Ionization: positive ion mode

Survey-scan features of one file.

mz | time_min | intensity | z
1052.822 | 17.39 | 3.0e1 | -
751.709 | 17.39 | 2.2e1 | -
663.659 | 17.39 | 9.4e1 | -
498.500 | 17.39 | 7.9e1 | -
718.723 | 17.40 | 9.2e1 | -
399.316 | 17.40 | 7.6e1 | -
906.835 | 17.40 | 7.1e1 | -
723.723 | 17.40 | 2.6e1 | -
487.361 | 17.41 | 8.4e1 | -
1301.278 | 17.42 | 6.1e1 | -
714.688 | 17.43 | 8.4e1 | -
525.513 | 17.43 | 6.9e1 | -
527.498 | 17.43 | 4.1e1 | -
573.507 | 17.44 | 8.7e1 | -
716.699 | 17.44 | 8.2e1 | -
659.616 | 17.46 | 7.8e1 | -
102.090 | 17.46 | 2.6e1 | -
691.662 | 17.47 | 9.2e1 | -
586.528 | 17.47 | 8.7e1 | -
733.572 | 17.47 | 2.3e1 | -
518.472 | 17.48 | 7.2e1 | -
406.332 | 17.48 | 6.0e1 | -
511.506 | 17.49 | 6.6e1 | -
717.634 | 17.49 | 4.6e1 | -
587.524 | 17.51 | 8.4e1 | -
1052.818 | 17.51 | 2.4e1 | -
508.487 | 17.52 | 9.5e1 | -
694.691 | 17.52 | 8.5e1 | -
557.456 | 17.52 | 5.0e1 | -
760.783 | 17.52 | 3.6e1 | -
520.489 | 17.53 | 8.6e1 | -
532.487 | 17.54 | 8.3e1 | -
533.482 | 17.55 | 6.0e1 | -
680.612 | 17.55 | 5.9e1 | -
721.712 | 17.55 | 4.7e1 | -
712.671 | 17.55 | 5.5e1 | -
129.989 | 17.55 | 4.9e1 | -
651.633 | 17.56 | 7.6e1 | -
573.508 | 17.56 | 7.6e1 | -
442.441 | 17.56 | 2.0e1 | -
627.556 | 17.57 | 9.1e1 | -
494.464 | 17.58 | 6.3e1 | -
727.623 | 17.58 | 2.3e1 | -
481.455 | 17.59 | 2.2e1 | -
718.678 | 17.60 | 5.3e1 | -
492.432 | 17.60 | 3.6e1 | -
714.666 | 17.60 | 6.6e1 | -
1299.291 | 17.60 | 5.9e1 | -
587.514 | 17.61 | 8.2e1 | -
877.854 | 17.61 | 6.2e1 | -
146.985 | 17.62 | 3.6e1 | -
553.530 | 17.64 | 7.6e1 | -
144.984 | 17.64 | 6.7e1 | -
1301.262 | 17.64 | 6.7e1 | -
560.496 | 17.65 | 8.1e1 | -
531.444 | 17.65 | 4.2e1 | -
839.837 | 17.66 | 7.5e1 | -
673.627 | 17.66 | 6.2e1 | -
809.865 | 17.66 | 8.5e1 | -
695.667 | 17.66 | 4.9e1 | -
1285.771 | 17.67 | 6.2e1 | -
716.697 | 17.68 | 7.8e1 | -
700.681 | 17.69 | 7.4e1 | -
1217.779 | 17.69 | 5.1e1 | -
129.987 | 17.70 | 3.8e1 | -
672.619 | 17.71 | 9.0e1 | -
265.966 | 17.71 | 9.0e1 | -
651.643 | 17.71 | 8.5e1 | -
582.844 | 17.71 | 4.3e1 | -
504.460 | 17.71 | 3.8e1 | -
635.634 | 17.72 | 9.4e1 | -
567.543 | 17.72 | 8.8e1 | -
115.090 | 17.72 | 7.8e1 | -
570.581 | 17.72 | 7.7e1 | -
537.913 | 17.72 | 7.5e1 | -
714.662 | 17.72 | 5.6e1 | -
446.893 | 17.73 | 3.8e1 | -
700.654 | 17.74 | 7.7e1 | -
537.903 | 17.74 | 7.4e1 | -
521.471 | 17.74 | 4.8e1 | -
492.461 | 17.74 | 4.0e1 | -
675.649 | 17.75 | 8.9e1 | -
645.586 | 17.76 | 8.5e1 | -
598.590 | 17.77 | 8.6e1 | -
484.506 | 17.77 | 4.5e1 | -
635.885 | 17.77 | 4.4e1 | -
870.763 | 17.77 | 4.6e1 | -
115.087 | 17.79 | 9.0e1 | -
663.661 | 17.79 | 8.5e1 | -
615.552 | 17.79 | 7.4e1 | -
496.478 | 17.79 | 6.8e1 | -
703.660 | 17.79 | 6.4e1 | -
712.682 | 17.79 | 4.1e1 | -
731.655 | 17.81 | 3.7e1 | -
103.509 | 17.82 | 7.8e1 | -
110.520 | 17.85 | 8.1e1 | -
363.790 | 17.85 | 5.2e1 | -
272.897 | 17.85 | 2.7e1 | -
142.962 | 17.86 | 8.3e1 | -
148.487 | 17.87 | 1.2e1 | -
289.873 | 17.89 | 3.7e1 | -
133.933 | 17.90 | 8.1e1 | -
128.951 | 17.90 | 7.3e1 | -
318.884 | 17.90 | 6.5e1 | -
109.024 | 17.90 | 5.1e1 | -
110.524 | 17.91 | 9.2e1 | -
111.977 | 17.91 | 6.4e1 | -
187.952 | 17.92 | 2.8e1 | -
133.974 | 17.93 | 3.0e1 | -
115.965 | 17.93 | 1.9e1 | -
636.655 | 17.94 | 2.4e1 | -
509.738 | 17.95 | 1.1e1 | -
173.945 | 17.96 | 4.8e1 | -
541.743 | 17.96 | 1.9e1 | -
338.850 | 17.97 | 9.2e1 | -
416.784 | 17.97 | 1.3e1 | -
223.988 | 17.98 | 2.2e1 | -
174.441 | 17.98 | 1.6e1 | -
386.833 | 17.99 | 9.0e1 | -
337.852 | 17.99 | 3.2e1 | -
139.972 | 18.00 | 6.9e1 | -
165.449 | 18.01 | 9.0e1 | -
114.968 | 18.01 | 3.5e1 | -
322.352 | 18.01 | 3.2e1 | -
339.818 | 18.02 | 2.0e1 | -
346.866 | 18.02 | 1.7e1 | -
608.675 | 18.02 | 1.3e1 | -
310.850 | 18.03 | 5.3e1 | -
109.020 | 18.03 | 3.0e1 | -
259.872 | 18.04 | 1.6e1 | -
706.605 | 18.04 | 1.2e1 | -
542.724 | 18.04 | 1.9e1 | -
145.981 | 18.04 | 1.0e1 | -
111.975 | 18.05 | 5.2e1 | -
269.915 | 18.05 | 2.0e1 | -
143.963 | 18.06 | 4.1e1 | -
142.968 | 18.07 | 7.4e1 | -
481.748 | 18.07 | 1.0e1 | -
338.832 | 18.08 | 5.3e1 | -
114.971 | 18.09 | 4.7e1 | -
287.891 | 18.10 | 7.5e1 | -
140.997 | 18.10 | 2.2e1 | -
303.878 | 18.10 | 2.4e1 | -
456.773 | 18.10 | 1.3e1 | -
159.968 | 18.11 | 6.6e1 | -
125.465 | 18.11 | 6.1e0 | -
258.888 | 18.12 | 8.5e1 | -
165.451 | 18.13 | 7.8e1 | -
529.681 | 18.13 | 1.2e1 | -
108.958 | 18.13 | 7.1e0 | -
493.751 | 18.14 | 1.3e1 | -
644.651 | 18.14 | 7.3e0 | -
334.880 | 18.15 | 7.7e1 | -
112.019 | 18.15 | 3.4e1 | -
293.839 | 18.15 | 2.3e1 | -
153.953 | 18.16 | 1.7e1 | -
453.811 | 18.16 | 1.2e1 | -
259.896 | 18.17 | 1.5e1 | -
169.970 | 18.18 | 1.8e1 | -
191.939 | 18.18 | 1.3e1 | -
464.780 | 18.19 | 8.1e0 | -
142.966 | 18.20 | 7.5e1 | -
410.776 | 18.20 | 2.2e1 | -
100.018 | 18.20 | 6.1e0 | -
159.970 | 18.21 | 6.9e1 | -
128.957 | 18.21 | 5.3e1 | -
223.995 | 18.21 | 1.0e1 | -
141.867 | 18.22 | 5.1e0 | -
426.871 | 18.24 | 1.0e1 | -
143.979 | 18.25 | 2.0e1 | -
101.039 | 18.25 | 9.8e0 | -
157.037 | 18.26 | 6.1e0 | -
109.019 | 18.26 | 6.1e0 | -
310.852 | 18.26 | 4.5e1 | -
184.990 | 18.26 | 3.6e1 | -
139.021 | 18.26 | 2.0e1 | -
114.973 | 18.27 | 3.2e1 | -
156.974 | 18.27 | 2.9e1 | -
102.017 | 18.28 | 9.2e0 | -
285.906 | 18.30 | 4.1e0 | -
110.019 | 18.31 | 4.3e1 | -
115.969 | 18.31 | 1.3e1 | -
111.030 | 18.32 | 3.5e1 | -
172.985 | 18.32 | 5.1e0 | -
100.513 | 18.32 | 1.7e1 | -
186.964 | 18.34 | 8.3e1 | -
275.889 | 18.34 | 2.7e1 | -
151.954 | 18.34 | 2.1e1 | -
157.997 | 18.34 | 1.2e1 | -
453.787 | 18.34 | 7.6e0 | -
303.870 | 18.35 | 1.5e1 | -
180.980 | 18.35 | 8.1e0 | -
128.953 | 18.36 | 3.6e1 | -
100.508 | 18.36 | 1.2e1 | -
185.948 | 18.36 | 1.1e1 | -
211.925 | 18.37 | 8.1e0 | -
156.965 | 18.39 | 2.0e1 | -
145.964 | 18.40 | 1.9e1 | -
149.951 | 18.41 | 2.7e1 | -
108.967 | 18.42 | 4.1e0 | -
165.455 | 18.43 | 2.5e1 | -
144.985 | 18.43 | 1.7e1 | -
112.014 | 18.43 | 7.2e0 | -
503.768 | 18.43 | 5.1e0 | -
157.030 | 18.43 | 8.9e0 | -
126.969 | 18.43 | 7.9e0 | -
114.971 | 18.44 | 1.9e1 | -
141.009 | 18.45 | 1.4e1 | -
386.860 | 18.46 | 9.1e0 | -
347.861 | 18.46 | 6.8e0 | -
117.940 | 18.47 | 2.0e1 | -
102.018 | 18.47 | 8.1e0 | -
293.846 | 18.48 | 1.2e1 | -
149.956 | 18.49 | 2.5e1 | -
115.970 | 18.50 | 6.1e0 | -
234.951 | 18.51 | 4.7e1 | -
193.924 | 18.52 | 5.7e1 | -
118.947 | 18.52 | 4.7e1 | -
303.876 | 18.53 | 1.3e1 | -
131.936 | 18.55 | 7.1e0 | -
165.076 | 18.55 | 5.1e0 | -
126.951 | 18.57 | 7.1e0 | -
100.936 | 18.58 | 8.1e0 | -
102.016 | 18.59 | 4.9e0 | -
133.926 | 18.59 | 3.0e0 | -
118.946 | 18.60 | 5.0e1 | -
193.920 | 18.60 | 4.2e1 | -
310.848 | 18.60 | 1.4e1 | -
100.930 | 18.61 | 8.5e0 | -
182.985 | 18.63 | 6.2e1 | -
142.968 | 18.63 | 5.1e1 | -
119.051 | 18.64 | 7.9e0 | -
117.935 | 18.64 | 2.1e1 | -
143.965 | 18.66 | 5.8e1 | -
195.915 | 18.66 | 1.3e1 | -
102.013 | 18.66 | 5.1e0 | -
130.969 | 18.67 | 7.8e1 | -
128.955 | 18.67 | 3.2e1 | -
361.840 | 18.67 | 3.0e0 | -
112.954 | 18.68 | 7.1e0 | -
129.034 | 18.69 | 9.3e0 | -
107.953 | 18.70 | 1.7e1 | -
182.982 | 18.70 | 4.7e1 | -
135.947 | 18.70 | 3.7e1 | -
146.941 | 18.70 | 3.7e1 | -
131.975 | 18.71 | 9.1e0 | -
101.037 | 18.71 | 8.6e0 | -
106.988 | 18.72 | 4.0e0 | -
145.935 | 18.74 | 3.4e1 | -
128.949 | 18.74 | 2.3e1 | -
129.055 | 18.74 | 5.1e0 | -
141.738 | 18.74 | 3.0e0 | -
330.851 | 18.75 | 2.0e0 | -
608.752 | 18.75 | 2.0e0 | -
102.022 | 18.76 | 4.1e0 | -
139.965 | 18.77 | 4.1e1 | -
154.967 | 18.77 | 1.8e1 | -
100.938 | 18.80 | 1.1e1 | -
486.816 | 18.80 | 3.0e0 | -
236.947 | 18.81 | 1.6e1 | -
161.007 | 18.81 | 6.1e0 | -
414.791 | 18.81 | 5.1e0 | -
115.932 | 18.81 | 3.0e0 | -
118.944 | 18.82 | 6.7e1 | -
143.962 | 18.82 | 4.4e1 | -
140.962 | 18.83 | 1.1e1 | -
102.011 | 18.83 | 5.1e0 | -
142.969 | 18.84 | 3.9e1 | -
182.983 | 18.85 | 4.1e1 | -
117.940 | 18.85 | 2.7e1 | -
310.851 | 18.85 | 9.1e0 | -
164.958 | 18.85 | 4.1e0 | -
157.997 | 18.86 | 9.1e0 | -
187.976 | 18.86 | 7.1e0 | -
119.064 | 18.86 | 6.1e0 | -
111.975 | 18.88 | 4.1e0 | -
113.965 | 18.89 | 5.1e1 | -
128.944 | 18.89 | 1.4e1 | -
289.845 | 18.89 | 6.1e0 | -
211.922 | 18.89 | 6.1e0 | -
137.064 | 18.89 | 3.0e0 | -
141.878 | 18.90 | 5.2e0 | -
101.966 | 18.90 | 3.0e0 | -
107.072 | 18.91 | 3.0e0 | -
135.949 | 18.92 | 5.2e1 | -
258.902 | 18.92 | 1.5e1 | -
100.928 | 18.92 | 1.1e1 | -
143.962 | 18.93 | 5.8e1 | -
139.024 | 18.94 | 1.8e1 | -
107.003 | 18.94 | 7.8e0 | -
143.169 | 18.94 | 2.0e0 | -
142.820 | 18.96 | 3.0e0 | -
115.943 | 18.96 | 3.0e0 | -
412.810 | 18.96 | 2.0e0 | -
126.953 | 18.97 | 5.1e0 | -
133.963 | 18.97 | 4.1e0 | -
324.911 | 18.97 | 3.0e0 | -
163.945 | 18.98 | 2.8e1 | -
139.974 | 18.98 | 2.7e1 | -
156.967 | 18.98 | 1.2e1 | -
264.877 | 18.98 | 3.0e0 | -
193.919 | 19.00 | 2.9e1 | -
153.936 | 19.00 | 6.1e0 | -
112.971 | 19.01 | 3.0e0 | -
111.041 | 19.02 | 1.8e1 | -
151.964 | 19.02 | 6.1e0 | -
137.060 | 19.02 | 3.0e0 | -
115.006 | 19.03 | 5.1e0 | -
114.968 | 19.04 | 7.8e0 | -
137.069 | 19.04 | 3.0e0 | -
156.969 | 19.05 | 1.2e1 | -
663.546 | 19.05 | 2.0e0 | -
143.958 | 19.07 | 4.3e1 | -
404.797 | 19.07 | 2.0e0 | -
193.927 | 19.08 | 2.5e1 | -
146.942 | 19.08 | 3.2e1 | -
100.931 | 19.08 | 1.0e1 | -
117.943 | 19.09 | 2.6e1 | -
459.792 | 19.09 | 3.0e0 | -
128.953 | 19.10 | 2.8e1 | -
119.069 | 19.11 | 4.1e0 | -
130.967 | 19.12 | 4.9e1 | -
115.955 | 19.12 | 4.6e0 | -
192.948 | 19.12 | 2.0e0 | -
145.926 | 19.13 | 1.9e1 | -
387.862 | 19.13 | 4.1e0 | -
147.070 | 19.13 | 3.0e0 | -
249.907 | 19.14 | 3.0e0 | -
224.081 | 19.14 | 2.0e0 | -
155.085 | 19.15 | 2.0e0 | -
163.950 | 19.19 | 2.4e1 | -
100.939 | 19.19 | 8.0e0 | -
157.055 | 19.19 | 3.8e0 | -
102.009 | 19.19 | 3.0e0 | -
143.963 | 19.20 | 5.4e1 | -
182.971 | 19.20 | 2.2e1 | -
114.967 | 19.21 | 7.8e0 | -
146.939 | 19.22 | 3.6e1 | -
140.990 | 19.22 | 7.7e0 | -
418.760 | 19.22 | 3.0e0 | -
126.975 | 19.23 | 5.9e0 | -
106.943 | 19.23 | 2.0e0 | -
107.947 | 19.24 | 2.7e1 | -
105.965 | 19.24 | 9.1e0 | -
106.993 | 19.24 | 8.1e0 | -
134.988 | 19.24 | 7.1e0 | -
130.965 | 19.25 | 5.8e1 | -
142.955 | 19.25 | 1.8e1 | -
128.958 | 19.29 | 2.5e1 | -
186.963 | 19.30 | 4.9e1 | -
117.931 | 19.30 | 2.5e1 | -
149.947 | 19.30 | 1.5e1 | -
128.027 | 19.30 | 3.0e0 | -
111.958 | 19.30 | 3.0e0 | -
135.949 | 19.31 | 5.7e1 | -
414.744 | 19.31 | 1.3e1 | -
119.048 | 19.33 | 7.1e0 | -
523.766 | 19.33 | 7.1e0 | -
129.041 | 19.34 | 1.1e1 | -
160.951 | 19.35 | 2.0e0 | -
114.077 | 19.36 | 2.0e0 | -
142.966 | 19.36 | 2.2e1 | -
186.956 | 19.37 | 4.2e1 | -
130.918 | 19.37 | 2.0e0 | -
184.990 | 19.39 | 1.9e1 | -
159.963 | 19.41 | 1.8e1 | -
114.077 | 19.41 | 2.0e0 | -
106.988 | 19.42 | 7.3e0 | -
111.028 | 19.44 | 1.9e1 | -
102.015 | 19.44 | 4.1e0 | -
100.936 | 19.45 | 6.7e0 | -
